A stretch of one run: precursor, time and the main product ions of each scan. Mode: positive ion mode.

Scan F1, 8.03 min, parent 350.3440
165.174:49 281.085:51 284.882:44 293.224:33 303.312:50 321.320:60 348.265:38 350.340:100

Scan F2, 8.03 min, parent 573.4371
143.077:3 195.952:3 231.105:4 249.957:4 263.032:3 288.915:4 362.925:4 399.085:3 406.321:3 468.031:3 491.471:3 503.358:2 507.875:3 537.823:3 551.712:3 553.671:4 571.346:3 573.431:100

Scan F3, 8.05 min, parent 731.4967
169.115:11 365.267:10 406.332:10 422.307:10 532.482:12 586.920:10 597.898:13 640.569:11 661.489:12 671.751:13 683.144:11 688.880:16 700.454:10 728.469:12 728.995:11 729.790:11 729.892:14 731.491:100

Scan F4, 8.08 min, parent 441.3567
95.083:5 113.019:7 133.982:4 134.987:5 161.082:6 184.895:7 302.796:4 310.309:10 351.338:5 381.410:5 397.355:5 424.837:7 436.497:5 438.256:5 439.294:4 439.338:6 439.368:6 441.355:100

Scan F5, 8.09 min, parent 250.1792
228.173:36 250.176:100

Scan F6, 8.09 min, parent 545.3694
109.103:26 111.117:25 162.932:28 164.099:26 177.109:26 216.206:23 226.994:23 253.875:23 280.152:27 361.325:26 406.333:25 407.332:29 498.471:23 523.998:31 524.330:30 535.290:36 542.400:23 545.374:100

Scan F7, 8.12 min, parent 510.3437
107.081:23 158.961:25 306.890:32 321.152:33 336.793:21 378.340:34 381.286:21 394.320:34 406.328:28 442.412:22 455.319:10 499.826:28 507.369:29 507.436:29 508.306:33 508.395:17 508.763:28 510.338:100

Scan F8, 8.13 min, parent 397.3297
175.016:8 194.936:8 201.014:3 251.878:5 252.270:6 268.263:7 286.845:6 289.895:1 331.256:8 351.333:6 379.330:5 395.259:5 397.329:100

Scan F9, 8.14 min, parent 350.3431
133.099:23 137.126:22 170.151:20 170.959:23 175.148:24 184.188:31 219.198:21 228.909:17 230.914:8 230.968:11 230.990:11 239.078:29 279.898:14 313.288:14 321.312:16 322.304:22 348.046:19 350.339:100

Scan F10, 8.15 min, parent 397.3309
139.143:9 153.051:8 194.931:6 210.183:10 219.867:5 241.165:5 271.161:8 278.145:5 314.222:9 324.766:5 350.342:11 352.359:10 363.368:6 367.349:9 373.212:7 377.149:7 391.272:5 397.328:100

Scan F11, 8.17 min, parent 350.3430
93.069:48 151.143:41 260.897:28 262.899:55 289.188:25 291.262:30 303.301:40 315.305:30 321.345:33 333.319:25 350.338:100

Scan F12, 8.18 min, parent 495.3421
118.092:8 158.969:8 199.212:11 226.956:10 228.855:8 313.282:8 322.130:7 331.210:10 338.335:8 369.258:7 381.301:7 387.261:7 427.292:10 439.339:10 484.350:9 488.878:12 493.338:7 495.339:100

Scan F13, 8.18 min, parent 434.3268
156.961:11 158.958:17 182.193:17 197.020:14 236.164:11 248.297:16 252.875:14 301.203:13 320.860:19 386.242:13 388.314:13 388.673:10 389.324:12 390.314:7 407.312:15 431.372:7 432.264:9 434.322:100

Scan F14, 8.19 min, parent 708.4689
218.913:14 223.153:13 271.148:17 274.907:14 402.785:14 404.779:13 518.808:12 535.299:13 582.693:12 616.843:15 671.463:11 678.941:12 704.509:13 705.983:30 706.030:17 706.410:19 706.923:12 708.463:100

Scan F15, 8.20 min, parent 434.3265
95.083:12 120.975:13 212.247:9 263.926:20 266.163:19 280.888:14 320.882:13 321.252:10 346.805:18 364.036:5 386.429:6 388.318:37 388.355:17 391.717:7 404.291:12 419.361:9 432.264:9 434.327:100

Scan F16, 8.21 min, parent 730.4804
134.092:69 158.962:55 226.951:67 350.288:55 366.838:61 377.219:57 406.320:55 451.313:53 488.767:55 525.397:56 664.421:58 664.945:58 693.900:65 694.461:61 709.495:58 727.997:74 728.329:55 728.487:100

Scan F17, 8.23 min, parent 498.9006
90.980:23 171.121:29 226.951:55 252.876:26 293.129:24 303.308:20 345.207:25 362.918:27 383.292:26 388.857:25 445.409:21 479.965:32 495.343:25 495.848:100 496.346:53 496.840:29 496.867:44 497.357:53

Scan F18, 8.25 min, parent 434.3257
82.902:12 135.110:12 165.179:11 184.882:12 221.146:9 227.947:12 252.877:13 281.098:12 361.926:13 379.327:9 387.857:7 388.322:24 388.357:12 401.767:10 431.400:8 432.177:9 432.380:9 434.323:100

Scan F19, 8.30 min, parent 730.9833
153.169:18 199.096:22 226.947:19 273.126:22 284.993:20 288.337:19 291.262:24 330.244:27 364.913:19 465.217:19 543.345:19 694.414:20 699.474:19 727.728:19 727.956:19 728.399:19 728.474:32 730.976:100

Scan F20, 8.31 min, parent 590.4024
95.090:29 226.948:34 320.856:18 348.874:22 365.153:20 394.205:25 403.248:26 507.149:18 546.641:19 554.069:23 581.550:26 587.413:19 587.448:19 587.918:22 588.441:63 588.549:22 588.873:17 590.401:100

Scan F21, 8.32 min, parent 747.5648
184.093:8 223.201:10 305.115:8 310.934:9 329.247:8 336.928:9 354.315:10 362.921:9 362.963:9 369.226:8 389.355:9 406.323:8 585.451:10 598.905:8 633.370:8 709.489:9 713.436:9 747.554:100

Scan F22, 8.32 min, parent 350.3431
128.958:18 164.150:12 184.174:18 198.185:11 214.003:13 220.883:3 246.014:12 251.977:7 303.308:18 350.341:100

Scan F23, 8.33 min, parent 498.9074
140.069:46 158.967:89 173.156:46 188.206:46 194.116:47 214.151:53 226.954:100 360.315:43 362.929:37 362.974:44 383.292:51 430.339:43 430.929:42 495.841:54 496.350:44 496.847:37 497.334:42 497.374:47

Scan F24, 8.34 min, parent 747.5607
158.961:10 186.128:9 226.953:21 227.196:15 326.259:8 365.134:9 407.333:9 429.288:9 434.376:9 435.317:10 591.923:8 598.405:10 608.881:9 609.775:10 700.760:14 744.011:11 745.508:18 747.559:100

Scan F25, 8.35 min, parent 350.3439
90.976:56 111.115:100 113.059:76 179.180:82 196.122:80 296.979:12 333.309:28 335.888:50

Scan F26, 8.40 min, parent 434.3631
126.083:23 162.136:14 176.987:20 228.951:19 258.733:9 263.128:17 269.092:19 320.995:13 350.194:23 359.252:11 388.320:14 388.359:14 388.394:18 389.328:15 432.276:19 434.364:100

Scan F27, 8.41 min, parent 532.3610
188.149:13 195.095:10 197.109:13 226.951:27 289.151:13 364.936:10 445.664:10 466.234:14 466.359:12 477.432:15 490.320:10 521.374:15 527.239:12 529.368:16 529.452:10 529.874:18 530.381:17 532.359:100

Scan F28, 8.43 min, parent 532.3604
89.060:10 134.087:9 188.073:8 191.027:10 210.113:10 226.966:10 243.934:8 293.220:9 445.332:8 499.341:20 521.379:10 521.879:9 522.342:10 529.373:14 529.873:11 530.331:9 530.443:9 532.354:100

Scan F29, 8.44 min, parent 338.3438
97.098:15 98.095:16 107.081:27 125.093:21 136.122:27 139.111:22 145.948:30 152.139:17 153.125:15 165.171:28 219.095:20 268.273:22 272.160:21 303.298:18 321.309:22 322.315:22 333.882:16 338.345:100

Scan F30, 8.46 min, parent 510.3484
81.030:27 99.080:11 115.117:9 175.003:13 185.137:13 214.156:13 226.942:10 243.156:12 301.230:17 306.883:11 353.010:13 371.236:11 373.719:15 376.346:13 500.845:10 507.360:16 508.377:16 510.343:100

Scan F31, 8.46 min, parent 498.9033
97.102:40 140.960:40 158.963:84 175.137:37 182.091:37 187.087:36 214.096:32 226.952:100 252.881:40 282.848:33 294.936:30 345.195:30 362.927:34 362.963:49 430.919:42 446.387:38 466.320:34 497.255:30

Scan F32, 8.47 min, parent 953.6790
226.954:49 263.125:17 331.108:15 410.852:16 430.912:18 518.064:17 661.297:20 681.264:18 838.787:26 848.892:17 858.842:16 887.852:16 949.647:27 949.862:18 951.113:18 951.632:22 951.679:18 953.673:100

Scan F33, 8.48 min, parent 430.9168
76.872:22 90.984:24 158.965:50 226.951:100 294.936:23 311.296:33 337.096:30 338.335:21 354.338:22 361.151:24 362.252:28 362.916:26 362.945:19 384.349:23 388.338:21 414.331:20 416.329:20 429.305:25

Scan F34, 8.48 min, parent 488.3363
85.102:9 116.116:10 133.088:11 199.071:15 216.925:15 226.952:9 238.201:10 293.183:10 296.297:12 310.199:12 330.877:14 352.809:11 353.272:10 362.922:9 413.671:10 450.317:11 486.712:15 488.331:100

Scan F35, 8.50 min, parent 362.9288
78.016:22 90.973:25 158.962:50 159.004:10 161.024:16 167.995:20 169.219:13 201.162:14 226.951:100 226.978:14 227.006:24 227.960:13 249.989:24 251.141:20 294.926:14 329.212:21 361.147:27 361.208:14

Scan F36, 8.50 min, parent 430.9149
119.064:42 156.984:33 158.964:65 182.919:29 226.951:100 227.006:40 227.963:28 243.122:27 318.872:35 319.331:27 349.176:33 382.841:30 386.313:29 422.238:30 428.362:31 429.239:45 429.291:50 429.327:43

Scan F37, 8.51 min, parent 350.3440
95.081:14 109.097:26 191.176:25 216.917:21 259.169:36 281.005:19 291.158:29 315.301:28 321.328:11 348.118:26 350.342:100

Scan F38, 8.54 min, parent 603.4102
206.142:25 236.160:22 263.119:25 264.192:16 266.205:13 268.097:15 301.216:16 379.354:15 383.086:15 407.351:16 430.907:20 532.367:18 581.401:21 583.374:18 594.460:14 601.476:32 601.829:15 603.406:100

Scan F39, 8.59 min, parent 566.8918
158.965:67 226.955:100 227.956:36 228.948:28 255.112:30 256.234:40 273.123:32 281.125:34 293.142:30 339.268:25 362.927:33 398.703:34 422.311:27 427.229:31 430.908:76 433.327:31 519.296:40 532.858:27

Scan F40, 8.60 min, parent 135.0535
115.962:20 135.055:100

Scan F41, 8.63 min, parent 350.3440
111.115:34 121.099:29 127.110:25 158.964:40 161.205:16 196.205:23 212.200:14 235.815:21 255.255:20 286.805:14 291.303:34 319.810:21 321.312:30 327.225:19 333.308:34 350.342:100

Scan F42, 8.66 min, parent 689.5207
135.049:17 216.914:17 217.917:14 237.155:17 257.886:14 261.261:18 305.179:18 321.860:15 363.847:13 377.261:14 406.349:17 488.869:14 573.116:15 623.326:18 633.396:16 684.414:17 687.502:31 689.522:100

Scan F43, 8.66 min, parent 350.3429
109.103:17 121.100:23 125.093:24 135.001:17 187.147:19 195.173:16 237.976:10 263.777:17 281.102:15 292.108:15 311.134:8 321.320:12 322.315:14 322.365:13 333.320:15 348.295:19 350.344:100

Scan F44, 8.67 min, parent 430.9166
90.977:12 92.984:12 156.948:12 158.968:13 181.083:16 197.006:11 197.911:14 213.001:11 226.953:100 236.026:15 294.936:12 294.967:10 300.861:13 337.329:10 388.304:15 393.296:14 428.221:17 429.313:12

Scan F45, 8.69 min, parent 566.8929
158.963:34 182.093:29 226.950:87 227.047:24 284.285:23 294.931:23 294.968:28 353.118:32 362.391:23 362.922:100 363.922:31 367.371:24 371.174:28 430.916:52 470.357:35 486.259:30 502.831:26 547.334:26

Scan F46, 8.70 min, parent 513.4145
106.949:20 174.950:33 226.949:45 243.947:32 306.893:19 307.915:25 332.002:24 355.818:22 371.818:40 379.299:19 418.314:19 419.458:19 446.886:22 467.867:17 475.712:23 494.884:23 511.341:17 513.408:100

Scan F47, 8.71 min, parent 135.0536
106.497:29 112.545:58 117.145:68 117.666:55 117.809:40 122.443:45 126.579:44 135.053:100

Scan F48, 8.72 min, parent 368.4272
125.136:19 128.974:15 185.884:16 192.082:17 221.197:17 259.114:15 268.257:7 288.276:9 300.171:18 350.351:10 351.349:18 368.422:100

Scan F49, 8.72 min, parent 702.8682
158.964:32 204.956:23 226.953:100 317.966:22 362.928:63 363.710:25 365.125:27 430.908:75 432.930:20 498.537:24 566.883:31 582.399:22 660.744:25 669.937:21 676.786:21 677.076:24 699.501:23 700.944:20

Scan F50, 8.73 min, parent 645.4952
218.919:9 226.952:18 243.944:11 263.148:9 264.133:7 276.191:10 277.177:8 289.111:8 296.944:8 305.174:13 406.324:10 408.340:7 413.043:7 508.144:8 599.529:7 643.436:10 643.474:13 645.490:100

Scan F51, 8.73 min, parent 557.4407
136.091:27 215.165:25 226.948:25 243.941:27 298.313:29 305.195:24 352.887:29 355.023:25 492.406:28 513.398:24 553.884:99 553.989:25 554.383:91 554.891:48 555.241:25 555.380:24 555.418:71 557.439:100

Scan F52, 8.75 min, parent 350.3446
95.089:31 130.901:4 142.124:7 156.174:29 163.143:24 205.130:32 224.194:27 233.226:27 281.142:18 307.315:20 321.305:15 321.330:25 331.010:21 348.332:21 350.343:100

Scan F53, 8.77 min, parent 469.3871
88.072:17 129.985:11 135.045:13 145.034:7 193.155:17 201.102:8 222.910:13 226.954:11 270.245:16 298.272:8 355.679:6 360.310:11 462.874:7 466.333:11 467.205:7 467.359:14 467.408:13 469.386:100

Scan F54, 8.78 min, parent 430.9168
90.974:20 91.980:20 98.924:23 121.060:16 159.978:20 173.098:19 224.978:17 226.950:100 228.957:16 294.950:22 299.868:20 318.865:17 321.323:27 365.141:16 416.288:16 429.226:20 429.310:17 429.396:24

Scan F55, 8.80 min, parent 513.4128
226.959:19 227.128:9 228.951:8 243.935:12 250.174:10 306.900:9 356.130:14 381.286:7 447.918:11 448.844:11 460.366:10 464.120:15 480.335:9 489.652:14 511.328:10 511.368:8 511.418:10 513.414:100

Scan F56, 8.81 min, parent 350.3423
111.113:18 126.092:19 166.129:8 177.160:20 235.132:13 244.016:14 278.205:21 302.205:13 316.341:16 321.314:17 331.311:18 350.343:100

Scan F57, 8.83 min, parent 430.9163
80.949:15 90.979:22 156.095:19 158.960:30 189.070:14 226.951:100 293.960:15 294.939:15 304.265:12 311.293:16 329.143:8 336.322:17 339.335:18 354.338:18 362.914:8 388.320:11 408.152:6 429.310:9

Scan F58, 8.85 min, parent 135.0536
94.945:16 103.978:12 107.943:33 115.962:18 116.966:20 122.967:25 124.971:25 135.052:100

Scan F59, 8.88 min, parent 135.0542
109.087:20 115.966:11 135.053:100

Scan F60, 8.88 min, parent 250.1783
145.915:100 233.147:75

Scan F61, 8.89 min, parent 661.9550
133.086:52 158.959:54 207.132:39 245.151:44 251.207:47 252.049:38 252.877:42 299.125:50 329.175:40 338.364:41 385.261:56 501.383:38 505.368:37 592.798:40 613.581:38 622.397:40 660.348:41 661.950:100

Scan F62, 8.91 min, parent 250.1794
153.059:18 186.185:13 193.098:6 203.118:12 250.178:100

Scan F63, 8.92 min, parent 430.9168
90.981:21 142.999:13 158.962:48 160.981:12 175.151:13 210.186:10 226.952:100 227.963:12 252.881:13 294.941:11 320.871:10 321.342:14 337.326:11 362.913:12 428.279:12 428.397:13 428.728:12 429.334:12

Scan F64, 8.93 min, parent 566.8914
81.031:30 103.075:33 158.963:67 173.155:24 175.125:25 226.954:100 227.207:22 227.951:26 228.961:23 297.861:27 362.927:65 370.834:22 430.910:64 430.947:30 564.338:24 564.654:23 564.852:22 565.297:23

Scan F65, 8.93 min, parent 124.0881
83.058:31 124.087:100

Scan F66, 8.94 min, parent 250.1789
97.103:48 127.149:29 136.059:45 208.152:26 250.177:100

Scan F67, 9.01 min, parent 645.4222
117.091:10 199.164:9 205.051:10 218.913:10 226.948:13 263.132:11 320.860:9 407.437:10 445.283:10 448.453:10 580.290:9 602.650:11 611.424:100 611.920:34 612.429:28 612.922:11 642.902:12 643.785:10

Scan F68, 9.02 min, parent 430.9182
90.975:9 158.966:38 181.086:12 184.890:10 226.951:100 227.959:9 228.948:10 246.164:9 252.874:10 311.306:11 322.316:9 329.713:9 338.375:11 362.924:11 363.934:9 383.285:9 388.323:10 428.291:9

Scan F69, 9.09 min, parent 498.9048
90.978:25 129.983:11 158.964:42 159.963:15 184.894:18 226.951:100 227.954:10 230.930:10 294.943:16 319.397:13 362.930:21 391.473:11 430.903:16 431.912:14 456.852:17 479.259:11 497.268:12 497.374:17

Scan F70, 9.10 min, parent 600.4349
108.954:26 116.118:30 174.157:32 185.133:65 203.056:28 226.956:50 231.193:28 243.179:36 263.119:27 264.928:26 272.194:100 288.097:27 296.965:39 435.362:26 486.347:32 546.502:27 596.926:28 597.912:36

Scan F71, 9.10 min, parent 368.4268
90.980:18 148.128:5 178.975:19 184.890:20 253.871:14 299.183:15 301.140:17 301.220:18 322.297:13 338.024:15 365.864:8 366.335:10 366.720:11 368.427:100

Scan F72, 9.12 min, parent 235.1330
88.112:100 193.114:79

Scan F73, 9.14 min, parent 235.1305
82.021:35 120.086:20 122.043:31 210.905:25 235.131:100

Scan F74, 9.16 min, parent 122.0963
87.951:20 92.948:19 103.956:38 106.063:13 107.077:16 111.903:25 122.097:100

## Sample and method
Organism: Homo sapiens
Acquired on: maXis
Method: C18 reverse phase, ESI positive, maXis
Clinical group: healthy
Material: hand skin swab
Extract: ethanol-water (1:1)
Project: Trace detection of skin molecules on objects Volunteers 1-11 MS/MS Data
